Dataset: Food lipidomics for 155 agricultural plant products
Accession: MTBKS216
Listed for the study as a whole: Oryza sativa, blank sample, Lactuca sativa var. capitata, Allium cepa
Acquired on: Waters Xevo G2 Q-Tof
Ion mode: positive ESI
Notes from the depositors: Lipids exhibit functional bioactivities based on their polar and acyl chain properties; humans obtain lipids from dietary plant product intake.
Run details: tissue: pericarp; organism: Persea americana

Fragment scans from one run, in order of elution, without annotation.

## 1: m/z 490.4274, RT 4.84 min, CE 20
| m/z | RelativeIntensity |
| :-: | :-: |
| 119.0849 | 5 |
| 135.0766 | 6 |
| 147.0782 | 8 |
| 149.1002 | 6 |
| 165.0780 | 30 |
| 165.0922 | 62 |
| 166.0850 | 5 |
| 166.0980 | 15 |
| 207.0988 | 100 |
| 207.1084 | 70 |
| 208.0997 | 15 |
| 208.1141 | 20 |
| 431.3940 | 7 |

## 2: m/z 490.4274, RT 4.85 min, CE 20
| m/z | RelativeIntensity |
| :-: | :-: |
| 119.0863 | 5 |
| 147.0810 | 3 |
| 149.0908 | 4 |
| 165.0894 | 47 |
| 166.0918 | 4 |
| 207.1015 | 100 |
| 208.1026 | 13 |
| 433.4106 | 3 |
| 473.4079 | 4 |

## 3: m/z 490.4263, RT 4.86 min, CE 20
| m/z | RelativeIntensity |
| :-: | :-: |
| 119.0874 | 3 |
| 149.0915 | 6 |
| 153.0905 | 6 |
| 165.0918 | 58 |
| 165.1014 | 14 |
| 166.0946 | 10 |
| 195.1053 | 4 |
| 207.0982 | 100 |
| 207.1079 | 40 |
| 208.0966 | 7 |
| 208.1070 | 8 |
| 473.4058 | 12 |

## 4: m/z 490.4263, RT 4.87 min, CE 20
| m/z | RelativeIntensity |
| :-: | :-: |
| 125.1362 | 3 |
| 147.0822 | 5 |
| 149.0948 | 6 |
| 165.0924 | 41 |
| 207.1048 | 100 |
| 207.1470 | 4 |
| 208.1033 | 7 |
| 473.3935 | 6 |

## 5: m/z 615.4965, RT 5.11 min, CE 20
| m/z | RelativeIntensity |
| :-: | :-: |
| 122.1032 | 2 |
| 139.1093 | 2 |
| 165.0834 | 1 |
| 167.1066 | 1 |
| 277.2261 | 2 |
| 301.2565 | 2 |
| 312.2752 | 1 |
| 314.2578 | 1 |
| 333.2444 | 1 |
| 340.2875 | 2 |
| 361.2722 | 3 |
| 361.3831 | 1 |
| 459.3042 | 2 |
| 615.4910 | 100 |

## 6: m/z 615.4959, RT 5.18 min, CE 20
| m/z | RelativeIntensity |
| :-: | :-: |
| 123.1105 | 1 |
| 149.1270 | 1 |
| 238.8417 | 2 |
| 303.2289 | 1 |
| 313.2690 | 1 |
| 314.2810 | 1 |
| 337.2579 | 1 |
| 338.2973 | 1 |
| 339.2983 | 4 |
| 341.2238 | 3 |
| 359.2646 | 1 |
| 469.3636 | 1 |
| 579.4717 | 1 |
| 615.4911 | 100 |

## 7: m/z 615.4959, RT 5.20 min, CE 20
| m/z | RelativeIntensity |
| :-: | :-: |
| 109.1003 | 1 |
| 158.1203 | 1 |
| 313.2699 | 1 |
| 335.2466 | 3 |
| 337.2742 | 2 |
| 337.2994 | 1 |
| 340.2972 | 1 |
| 341.2806 | 1 |
| 359.2569 | 1 |
| 359.2689 | 2 |
| 377.1336 | 1 |
| 424.2679 | 2 |
| 579.4992 | 7 |
| 615.5026 | 100 |

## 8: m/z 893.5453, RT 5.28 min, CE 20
| m/z | RelativeIntensity |
| :-: | :-: |
| 555.2219 | 96 |
| 556.2288 | 61 |
| 557.2138 | 24 |
| 557.2383 | 15 |
| 583.2208 | 24 |
| 584.2105 | 8 |
| 588.2006 | 5 |
| 614.2368 | 54 |
| 615.2452 | 100 |
| 616.2359 | 51 |
| 616.2785 | 6 |
| 617.2157 | 7 |
| 617.2491 | 17 |
| 893.5411 | 42 |

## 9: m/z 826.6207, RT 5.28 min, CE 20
| m/z | RelativeIntensity |
| :-: | :-: |
| 137.0612 | 17 |
| 137.1290 | 19 |
| 161.0593 | 36 |
| 163.0777 | 15 |
| 222.0624 | 12 |
| 265.1175 | 13 |
| 266.0765 | 25 |
| 293.1166 | 39 |
| 325.1436 | 54 |
| 326.1460 | 16 |
| 553.3472 | 89 |
| 554.3490 | 19 |
| 581.3799 | 100 |
| 582.3879 | 42 |

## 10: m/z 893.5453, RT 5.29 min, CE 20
| m/z | RelativeIntensity |
| :-: | :-: |
| 481.1886 | 4 |
| 482.1936 | 3 |
| 555.2219 | 100 |
| 556.2246 | 47 |
| 557.2259 | 27 |
| 558.2209 | 4 |
| 583.2161 | 21 |
| 584.2250 | 11 |
| 585.2134 | 6 |
| 614.2383 | 42 |
| 615.2433 | 85 |
| 616.2432 | 42 |
| 617.2473 | 18 |
| 893.5419 | 39 |

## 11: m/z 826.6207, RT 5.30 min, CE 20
| m/z | RelativeIntensity |
| :-: | :-: |
| 161.0570 | 25 |
| 163.0731 | 10 |
| 208.1516 | 11 |
| 293.1169 | 33 |
| 297.1118 | 19 |
| 325.1358 | 24 |
| 325.1539 | 11 |
| 343.1602 | 12 |
| 553.3338 | 10 |
| 553.3651 | 28 |
| 554.3513 | 20 |
| 555.3517 | 15 |
| 581.3863 | 100 |
| 582.3840 | 36 |

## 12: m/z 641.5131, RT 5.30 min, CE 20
| m/z | RelativeIntensity |
| :-: | :-: |
| 157.1061 | 12 |
| 161.1359 | 3 |
| 207.0936 | 7 |
| 243.1370 | 2 |
| 302.2195 | 2 |
| 303.2385 | 2 |
| 305.2545 | 2 |
| 339.2866 | 7 |
| 342.2910 | 12 |
| 359.2492 | 2 |
| 407.7522 | 3 |
| 408.3495 | 2 |
| 624.6180 | 2 |
| 641.5067 | 100 |

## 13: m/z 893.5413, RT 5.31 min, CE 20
| m/z | RelativeIntensity |
| :-: | :-: |
| 481.1851 | 3 |
| 555.2236 | 100 |
| 556.2251 | 48 |
| 557.2238 | 21 |
| 558.2318 | 4 |
| 582.2088 | 4 |
| 583.2168 | 24 |
| 584.2242 | 11 |
| 585.2269 | 5 |
| 614.2355 | 39 |
| 615.2417 | 79 |
| 616.2433 | 47 |
| 617.2428 | 18 |
| 893.5377 | 43 |

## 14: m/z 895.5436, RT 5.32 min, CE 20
| m/z | RelativeIntensity |
| :-: | :-: |
| 555.2239 | 60 |
| 556.2238 | 100 |
| 557.2281 | 51 |
| 558.2286 | 18 |
| 583.2161 | 18 |
| 584.2196 | 22 |
| 585.2147 | 9 |
| 614.2361 | 22 |
| 615.2409 | 69 |
| 616.2455 | 86 |
| 617.2456 | 46 |
| 618.2301 | 6 |
| 618.2544 | 6 |
| 895.5447 | 41 |

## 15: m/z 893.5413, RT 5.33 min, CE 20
| m/z | RelativeIntensity |
| :-: | :-: |
| 481.1864 | 3 |
| 555.2224 | 100 |
| 556.2262 | 53 |
| 557.2247 | 22 |
| 558.2219 | 3 |
| 582.2146 | 3 |
| 583.2180 | 24 |
| 584.2238 | 14 |
| 585.2176 | 6 |
| 614.2372 | 39 |
| 615.2432 | 88 |
| 616.2449 | 48 |
| 617.2463 | 20 |
| 893.5398 | 43 |

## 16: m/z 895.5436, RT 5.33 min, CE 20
| m/z | RelativeIntensity |
| :-: | :-: |
| 555.2237 | 67 |
| 556.2266 | 100 |
| 557.2249 | 60 |
| 558.2258 | 14 |
| 583.2169 | 18 |
| 584.2148 | 26 |
| 585.2142 | 13 |
| 614.2345 | 22 |
| 615.2426 | 67 |
| 616.2439 | 83 |
| 617.2457 | 44 |
| 618.2489 | 11 |
| 893.5482 | 5 |
| 895.5472 | 45 |

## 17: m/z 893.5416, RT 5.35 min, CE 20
| m/z | RelativeIntensity |
| :-: | :-: |
| 481.1867 | 5 |
| 555.2234 | 100 |
| 556.2252 | 55 |
| 557.2249 | 23 |
| 558.2254 | 4 |
| 583.2178 | 24 |
| 584.2186 | 12 |
| 585.2171 | 5 |
| 614.2391 | 43 |
| 615.2438 | 81 |
| 616.2436 | 51 |
| 617.2445 | 20 |
| 893.5414 | 37 |

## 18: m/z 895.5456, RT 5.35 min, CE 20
| m/z | RelativeIntensity |
| :-: | :-: |
| 555.2244 | 63 |
| 556.2270 | 100 |
| 557.2258 | 57 |
| 558.2299 | 15 |
| 583.2171 | 15 |
| 584.2214 | 22 |
| 585.2246 | 11 |
| 586.2040 | 5 |
| 614.2369 | 18 |
| 615.2430 | 71 |
| 616.2464 | 87 |
| 617.2434 | 51 |
| 618.2510 | 10 |
| 895.5427 | 41 |

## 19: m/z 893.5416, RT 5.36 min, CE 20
| m/z | RelativeIntensity |
| :-: | :-: |
| 481.1908 | 4 |
| 555.2242 | 100 |
| 556.2241 | 51 |
| 557.2258 | 18 |
| 558.2286 | 5 |
| 583.2155 | 25 |
| 584.2176 | 11 |
| 585.2244 | 6 |
| 614.2381 | 46 |
| 615.2438 | 94 |
| 616.2452 | 50 |
| 617.2280 | 8 |
| 617.2538 | 15 |
| 893.5392 | 52 |

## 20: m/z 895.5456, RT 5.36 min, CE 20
| m/z | RelativeIntensity |
| :-: | :-: |
| 555.2222 | 61 |
| 556.2268 | 100 |
| 557.2259 | 58 |
| 558.2275 | 16 |
| 583.2180 | 19 |
| 584.2189 | 23 |
| 585.2200 | 14 |
| 614.2369 | 18 |
| 615.2413 | 66 |
| 616.2450 | 88 |
| 617.2460 | 40 |
| 618.2453 | 10 |
| 893.5219 | 4 |
| 895.5414 | 39 |

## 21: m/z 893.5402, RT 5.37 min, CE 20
| m/z | RelativeIntensity |
| :-: | :-: |
| 481.1799 | 6 |
| 555.2229 | 100 |
| 556.2285 | 54 |
| 557.2292 | 23 |
| 583.2166 | 26 |
| 584.2241 | 13 |
| 585.2190 | 4 |
| 587.0308 | 4 |
| 614.2356 | 50 |
| 615.2447 | 91 |
| 616.2479 | 52 |
| 617.2452 | 21 |
| 618.2404 | 4 |
| 893.5409 | 49 |

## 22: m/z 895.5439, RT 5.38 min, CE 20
| m/z | RelativeIntensity |
| :-: | :-: |
| 555.2247 | 63 |
| 556.2270 | 97 |
| 557.2266 | 58 |
| 558.2212 | 12 |
| 583.2175 | 22 |
| 584.2120 | 10 |
| 584.2375 | 10 |
| 585.2171 | 16 |
| 614.2262 | 12 |
| 614.2619 | 9 |
| 615.2429 | 70 |
| 616.2476 | 100 |
| 617.2411 | 58 |
| 895.5445 | 52 |

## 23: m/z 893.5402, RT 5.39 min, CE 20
| m/z | RelativeIntensity |
| :-: | :-: |
| 481.1774 | 5 |
| 555.2239 | 100 |
| 556.2252 | 53 |
| 557.2244 | 23 |
| 582.2091 | 5 |
| 583.2197 | 30 |
| 584.2234 | 12 |
| 585.2198 | 5 |
| 614.2394 | 61 |
| 615.2449 | 100 |
| 616.2448 | 57 |
| 617.2341 | 12 |
| 617.2592 | 9 |
| 893.5446 | 53 |

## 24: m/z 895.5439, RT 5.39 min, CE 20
| m/z | RelativeIntensity |
| :-: | :-: |
| 555.2271 | 66 |
| 556.2279 | 100 |
| 557.2213 | 64 |
| 558.2344 | 17 |
| 584.2266 | 22 |
| 585.2274 | 13 |
| 614.2334 | 32 |
| 615.2212 | 23 |
| 615.2437 | 72 |
| 616.2465 | 100 |
| 617.2440 | 48 |
| 618.2388 | 14 |
| 893.5381 | 14 |
| 895.5478 | 43 |

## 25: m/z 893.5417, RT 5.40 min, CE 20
| m/z | RelativeIntensity |
| :-: | :-: |
| 481.1695 | 9 |
| 555.2250 | 95 |
| 556.2088 | 17 |
| 556.2317 | 27 |
| 557.2291 | 13 |
| 558.2443 | 5 |
| 583.2156 | 19 |
| 584.2183 | 9 |
| 614.2355 | 56 |
| 615.2384 | 100 |
| 616.2445 | 40 |
| 617.2356 | 13 |
| 617.2670 | 6 |
| 893.5361 | 40 |

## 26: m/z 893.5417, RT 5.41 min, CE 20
| m/z | RelativeIntensity |
| :-: | :-: |
| 387.4723 | 12 |
| 481.1866 | 6 |
| 555.2274 | 100 |
| 556.2244 | 33 |
| 557.2178 | 14 |
| 557.2462 | 3 |
| 583.2242 | 22 |
| 584.2214 | 10 |
| 614.2358 | 67 |
| 615.2433 | 80 |
| 616.2414 | 43 |
| 617.2504 | 18 |
| 833.4954 | 4 |
| 893.5360 | 52 |

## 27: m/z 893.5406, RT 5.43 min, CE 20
| m/z | RelativeIntensity |
| :-: | :-: |
| 187.2079 | 17 |
| 555.1891 | 27 |
| 555.2249 | 100 |
| 556.2298 | 52 |
| 557.2210 | 22 |
| 561.1785 | 16 |
| 583.2234 | 22 |
| 614.2393 | 80 |
| 615.2247 | 85 |
| 615.2524 | 99 |
| 616.2380 | 69 |
| 616.2700 | 16 |
| 617.2543 | 20 |
| 893.5424 | 51 |

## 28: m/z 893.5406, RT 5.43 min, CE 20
| m/z | RelativeIntensity |
| :-: | :-: |
| 481.1697 | 17 |
| 481.1900 | 10 |
| 555.2202 | 74 |
| 556.2280 | 35 |
| 557.2293 | 36 |
| 583.2316 | 22 |
| 614.2302 | 100 |
| 615.2250 | 48 |
| 615.2485 | 74 |
| 616.2395 | 39 |
| 616.2709 | 13 |
| 617.2593 | 11 |
| 803.8557 | 11 |
| 893.5307 | 34 |

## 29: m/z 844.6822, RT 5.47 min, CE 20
| m/z | RelativeIntensity |
| :-: | :-: |
| 184.0737 | 39 |
| 262.2546 | 21 |
| 280.2556 | 22 |
| 280.2675 | 23 |
| 298.2758 | 12 |
| 646.6175 | 25 |
| 646.6752 | 12 |
| 664.5953 | 40 |
| 664.6268 | 85 |
| 665.6130 | 60 |
| 682.6366 | 100 |
| 683.6129 | 20 |
| 683.6382 | 62 |
| 684.6508 | 13 |

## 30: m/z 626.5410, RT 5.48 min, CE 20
| m/z | RelativeIntensity |
| :-: | :-: |
| 121.1028 | 8 |
| 123.1114 | 7 |
| 135.1184 | 7 |
| 219.2127 | 7 |
| 237.2216 | 12 |
| 239.2427 | 8 |
| 353.2684 | 92 |
| 354.2700 | 19 |
| 354.2834 | 20 |
| 355.2834 | 100 |
| 356.2935 | 21 |
| 549.4601 | 23 |
| 549.4924 | 11 |
| 608.6106 | 18 |
